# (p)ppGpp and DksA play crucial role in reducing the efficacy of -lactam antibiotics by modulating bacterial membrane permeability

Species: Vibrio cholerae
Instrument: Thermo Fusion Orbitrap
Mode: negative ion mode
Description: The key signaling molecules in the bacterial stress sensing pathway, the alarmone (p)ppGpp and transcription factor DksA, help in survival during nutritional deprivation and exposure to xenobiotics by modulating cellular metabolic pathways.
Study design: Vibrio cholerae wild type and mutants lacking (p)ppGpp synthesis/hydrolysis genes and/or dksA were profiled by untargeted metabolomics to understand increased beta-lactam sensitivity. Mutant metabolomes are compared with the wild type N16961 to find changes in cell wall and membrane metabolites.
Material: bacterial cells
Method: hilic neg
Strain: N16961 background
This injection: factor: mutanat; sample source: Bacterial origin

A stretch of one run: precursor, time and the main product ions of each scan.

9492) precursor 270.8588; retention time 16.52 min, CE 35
mass=52.6697, int=999
mass=128.7880, int=961
mass=151.6973, int=911
mass=61.8056, int=909
mass=142.4294, int=909
mass=101.5979, int=899
mass=106.8424, int=884
mass=52.1268, int=856
mass=52.4739, int=823
mass=50.1808, int=821

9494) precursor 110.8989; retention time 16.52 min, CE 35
mass=103.0684, int=999
mass=80.9799, int=751
mass=54.0013, int=670

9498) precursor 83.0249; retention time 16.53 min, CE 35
mass=57.8688, int=999
mass=64.0800, int=919

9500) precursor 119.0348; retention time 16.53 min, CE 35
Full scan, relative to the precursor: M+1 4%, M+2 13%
mass=59.0135, int=999

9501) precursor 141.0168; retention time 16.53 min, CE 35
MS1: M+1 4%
mass=59.0135, int=999

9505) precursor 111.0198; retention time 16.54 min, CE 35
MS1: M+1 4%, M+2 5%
mass=111.0193, int=999
mass=80.1870, int=292
mass=109.4295, int=271
mass=77.9572, int=257
mass=84.7750, int=257
mass=99.0685, int=252
mass=63.6268, int=249

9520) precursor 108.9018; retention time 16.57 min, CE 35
mass=56.9587, int=999
mass=55.0071, int=845
mass=88.0023, int=807
mass=57.9001, int=772

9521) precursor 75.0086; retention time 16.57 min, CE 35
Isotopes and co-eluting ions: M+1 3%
mass=75.0083, int=999
mass=51.1783, int=364
mass=64.7720, int=326
mass=59.0402, int=311
mass=60.4454, int=304
mass=52.9802, int=300
mass=63.8502, int=296
mass=63.8861, int=292

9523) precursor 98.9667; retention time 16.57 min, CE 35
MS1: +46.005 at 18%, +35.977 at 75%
mass=60.9926, int=999
mass=59.0134, int=272
mass=51.5901, int=258
mass=62.4215, int=244
mass=92.9350, int=228
mass=72.5997, int=215
mass=67.8638, int=198

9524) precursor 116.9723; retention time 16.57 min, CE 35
mass=59.0134, int=999
mass=73.0291, int=551
mass=75.0083, int=504
mass=66.9485, int=412
mass=98.0908, int=360

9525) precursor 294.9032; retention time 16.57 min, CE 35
mass=59.0135, int=999
mass=74.8765, int=129
mass=110.9821, int=120
mass=90.9071, int=109

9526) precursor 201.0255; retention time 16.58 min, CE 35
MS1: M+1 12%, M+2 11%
mass=59.0135, int=999
mass=173.5554, int=257
mass=124.2726, int=154
mass=65.5469, int=151
mass=87.1534, int=143
mass=96.4116, int=140
mass=60.1973, int=137
mass=74.1721, int=137
mass=108.1680, int=134
mass=69.5226, int=134
mass=73.6639, int=122
mass=66.4176, int=121
mass=51.3611, int=116

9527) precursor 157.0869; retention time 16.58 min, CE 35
mass=59.0135, int=999

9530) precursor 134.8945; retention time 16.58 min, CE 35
mass=134.8940, int=999
mass=59.0134, int=992
mass=73.0500, int=439
mass=77.0459, int=429
mass=75.9410, int=357

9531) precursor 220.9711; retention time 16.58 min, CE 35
mass=59.0133, int=999
mass=166.9827, int=605
mass=171.2069, int=505
mass=68.0482, int=480
mass=164.0326, int=471
mass=99.1096, int=450
mass=92.8693, int=416
mass=77.0179, int=409
mass=158.0012, int=393

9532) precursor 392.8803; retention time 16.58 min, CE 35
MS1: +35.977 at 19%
mass=59.0135, int=999
mass=149.9865, int=270
mass=150.0114, int=263
mass=290.1872, int=246
mass=149.9993, int=235
mass=262.8710, int=225
mass=141.0155, int=224
mass=156.9905, int=219
mass=137.9650, int=218
mass=94.0981, int=211
mass=299.1794, int=211
mass=126.1435, int=205
mass=74.0420, int=192
mass=73.0486, int=189

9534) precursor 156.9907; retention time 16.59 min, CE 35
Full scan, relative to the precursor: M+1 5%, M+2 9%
mass=59.0135, int=999

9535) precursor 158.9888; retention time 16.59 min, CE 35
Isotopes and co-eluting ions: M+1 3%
mass=59.0135, int=999
mass=61.0176, int=47

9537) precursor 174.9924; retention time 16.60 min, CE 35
mass=59.0135, int=999
mass=132.9814, int=200
mass=58.3824, int=166
mass=93.2561, int=163
mass=83.0864, int=158
mass=138.3783, int=150
mass=126.5361, int=149
mass=98.7944, int=146

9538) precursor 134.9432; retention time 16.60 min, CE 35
mass=59.0134, int=999
mass=59.9113, int=519

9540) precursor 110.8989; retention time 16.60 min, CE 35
mass=53.0606, int=999
mass=85.1631, int=981
mass=87.1508, int=847
mass=84.3551, int=815
mass=54.3488, int=779
mass=66.2565, int=776
mass=79.1631, int=772
mass=85.7531, int=769
mass=102.6072, int=760
mass=77.4551, int=753
mass=62.3585, int=745
mass=61.3437, int=736

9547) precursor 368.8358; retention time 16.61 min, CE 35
mass=189.9084, int=999
mass=87.8984, int=844
mass=142.9308, int=832
mass=85.0449, int=828
mass=238.1299, int=796
mass=76.8852, int=787
mass=81.0176, int=772

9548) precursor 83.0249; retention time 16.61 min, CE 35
mass=59.5577, int=999
mass=74.7551, int=968
mass=55.1133, int=904
mass=69.4035, int=818
mass=59.9560, int=815

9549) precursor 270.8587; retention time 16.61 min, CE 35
mass=150.0144, int=999
mass=59.0134, int=950
mass=150.0081, int=832
mass=179.9926, int=817
mass=245.3027, int=779
mass=73.0891, int=764
mass=118.0298, int=757
mass=121.1073, int=755
mass=267.1754, int=747
mass=62.0554, int=715
mass=89.0417, int=681
mass=50.0023, int=662

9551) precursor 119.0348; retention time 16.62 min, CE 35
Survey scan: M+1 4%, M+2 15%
mass=59.0135, int=999

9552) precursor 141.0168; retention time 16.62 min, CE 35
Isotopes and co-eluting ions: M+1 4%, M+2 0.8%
mass=59.0135, int=999

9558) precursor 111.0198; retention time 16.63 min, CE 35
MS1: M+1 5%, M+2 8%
mass=111.0194, int=999
mass=80.1309, int=418
mass=104.4503, int=386
mass=78.5629, int=377
mass=107.7743, int=370
mass=51.3026, int=363
mass=95.6875, int=361
mass=60.1331, int=360
mass=96.1427, int=347

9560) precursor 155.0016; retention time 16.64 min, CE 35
mass=59.0135, int=999

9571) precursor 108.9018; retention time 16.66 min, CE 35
mass=51.8829, int=999
mass=87.5659, int=878
mass=84.1128, int=847
mass=60.2160, int=846
mass=89.0755, int=794
mass=85.3115, int=756

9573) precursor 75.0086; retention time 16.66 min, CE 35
mass=75.0083, int=999
mass=73.4267, int=363
mass=66.1262, int=311
mass=51.2972, int=308
mass=60.1410, int=284

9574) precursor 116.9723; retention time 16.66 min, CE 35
mass=59.0134, int=999
mass=75.0083, int=641
mass=93.6274, int=633
mass=50.6189, int=440
mass=53.6720, int=439
mass=58.1075, int=411
mass=84.1164, int=405
mass=67.2578, int=400
mass=57.1871, int=400
mass=55.5824, int=385
mass=113.5349, int=381

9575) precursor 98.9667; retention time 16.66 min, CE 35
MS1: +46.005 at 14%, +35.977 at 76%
mass=60.9928, int=999
mass=59.0135, int=244
mass=52.6046, int=203
mass=81.6532, int=162
mass=74.1842, int=158
mass=95.3247, int=158
mass=56.1304, int=157
mass=69.7414, int=156
mass=53.4450, int=155
mass=73.2063, int=143
mass=73.8899, int=137

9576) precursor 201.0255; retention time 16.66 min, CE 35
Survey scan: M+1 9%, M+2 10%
mass=59.0135, int=999
mass=197.9770, int=133
mass=55.0368, int=130
mass=167.8406, int=125
mass=165.8435, int=122

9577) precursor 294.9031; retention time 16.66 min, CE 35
mass=59.0135, int=999
mass=242.0952, int=117
mass=53.9263, int=108
mass=51.9895, int=105
mass=183.0045, int=97
mass=133.9230, int=96

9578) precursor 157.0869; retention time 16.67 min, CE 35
mass=59.0135, int=999

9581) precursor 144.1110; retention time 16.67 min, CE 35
mass=61.9879, int=999
mass=99.0151, int=819
mass=84.0975, int=783
mass=96.9814, int=727
mass=59.0134, int=722
mass=142.0706, int=709

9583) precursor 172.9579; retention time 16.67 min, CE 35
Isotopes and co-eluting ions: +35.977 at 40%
mass=154.9467, int=999
mass=149.9979, int=582
mass=150.0101, int=475
mass=61.0850, int=335
mass=146.0920, int=323

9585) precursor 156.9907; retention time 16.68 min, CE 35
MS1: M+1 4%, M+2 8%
mass=59.0135, int=999

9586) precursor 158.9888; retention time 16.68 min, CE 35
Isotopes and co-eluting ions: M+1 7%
mass=59.0135, int=999
mass=61.0176, int=62

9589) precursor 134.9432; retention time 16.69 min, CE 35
mass=59.0134, int=999
mass=110.9605, int=892
mass=99.9256, int=866
mass=126.1428, int=768

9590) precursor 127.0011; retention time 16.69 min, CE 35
mass=59.0133, int=999
mass=58.0917, int=271
mass=94.2632, int=244
mass=76.0474, int=222
mass=51.5579, int=191
mass=53.8896, int=189
mass=52.4599, int=179

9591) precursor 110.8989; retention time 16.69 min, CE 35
mass=87.2165, int=999
mass=71.4975, int=969
mass=61.0149, int=936
mass=73.5314, int=862
mass=55.3105, int=827
mass=69.8939, int=807
mass=59.7745, int=796
mass=51.5740, int=790

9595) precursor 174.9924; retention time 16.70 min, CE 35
mass=59.0135, int=999
mass=128.4731, int=197
mass=71.3454, int=166
mass=156.9438, int=162
mass=69.7446, int=159
mass=115.5651, int=155
mass=91.4819, int=153
mass=80.6255, int=151
mass=60.1256, int=149
mass=133.2839, int=145
mass=80.2392, int=142
mass=81.8136, int=139

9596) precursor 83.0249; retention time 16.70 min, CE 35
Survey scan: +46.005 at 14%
mass=63.3773, int=999
mass=83.0246, int=958
mass=66.6836, int=697
mass=72.7544, int=654
mass=79.5898, int=612
mass=51.3370, int=608
mass=57.2494, int=604

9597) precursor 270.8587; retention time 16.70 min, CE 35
mass=59.0134, int=999
mass=251.2668, int=677
mass=116.9721, int=602
mass=56.0423, int=601
mass=72.9770, int=591

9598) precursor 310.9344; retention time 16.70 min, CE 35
mass=59.0134, int=999
mass=154.9599, int=537
mass=58.9191, int=408
mass=155.9976, int=403
mass=241.1139, int=390
mass=245.7201, int=385

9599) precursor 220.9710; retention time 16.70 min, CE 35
mass=59.0134, int=999
mass=166.9831, int=536
mass=205.1223, int=422
mass=97.1184, int=352

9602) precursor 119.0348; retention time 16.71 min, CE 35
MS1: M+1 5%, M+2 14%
mass=59.0135, int=999

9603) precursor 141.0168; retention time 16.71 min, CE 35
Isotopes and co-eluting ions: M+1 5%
mass=59.0135, int=999

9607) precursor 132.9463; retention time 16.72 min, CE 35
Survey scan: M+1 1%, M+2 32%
mass=59.0135, int=999
mass=60.9698, int=211
mass=76.0835, int=195
mass=107.1154, int=188
mass=85.9156, int=179
mass=107.0050, int=166

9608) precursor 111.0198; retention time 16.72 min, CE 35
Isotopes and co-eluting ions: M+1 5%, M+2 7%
mass=111.0194, int=999
mass=73.3303, int=381
mass=55.5526, int=321
mass=55.6815, int=301
mass=56.6602, int=287

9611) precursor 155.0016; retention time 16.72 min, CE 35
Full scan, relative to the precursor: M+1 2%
mass=59.0135, int=999

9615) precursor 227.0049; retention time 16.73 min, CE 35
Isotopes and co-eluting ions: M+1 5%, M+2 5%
mass=59.0135, int=999
mass=166.9832, int=255
mass=148.9724, int=99
mass=103.1263, int=42

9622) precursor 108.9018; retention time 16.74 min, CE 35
mass=93.8096, int=999
mass=55.3802, int=915
mass=81.5754, int=852
mass=75.9230, int=844
mass=88.0156, int=833

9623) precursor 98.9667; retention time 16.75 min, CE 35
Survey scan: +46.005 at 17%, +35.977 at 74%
mass=60.9926, int=999
mass=59.0133, int=401
mass=83.6410, int=276
mass=75.7056, int=258
mass=53.3115, int=235

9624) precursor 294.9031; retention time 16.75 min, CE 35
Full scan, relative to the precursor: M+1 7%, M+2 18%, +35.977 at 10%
mass=59.0135, int=999
mass=239.9657, int=146
mass=221.2287, int=143
mass=149.8407, int=119
mass=156.9904, int=119
mass=292.7938, int=118
mass=70.9174, int=107

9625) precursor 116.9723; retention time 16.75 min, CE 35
mass=59.0134, int=999
mass=73.0290, int=686
mass=99.9251, int=481
mass=111.9818, int=453
mass=114.8575, int=452

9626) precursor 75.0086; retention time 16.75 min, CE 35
mass=75.0082, int=999
mass=53.4131, int=358
mass=55.0828, int=335
mass=56.1952, int=305
mass=53.5376, int=281

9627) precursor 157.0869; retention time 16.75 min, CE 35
mass=59.0135, int=999

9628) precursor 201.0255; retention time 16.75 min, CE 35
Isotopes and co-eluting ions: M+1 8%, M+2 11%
mass=59.0135, int=999
mass=58.2906, int=128
mass=84.4329, int=127
mass=177.9102, int=126
mass=112.8201, int=121
mass=103.2303, int=117
mass=104.5288, int=112
mass=135.3574, int=109
mass=147.9509, int=108
mass=59.8100, int=104
mass=55.4709, int=103
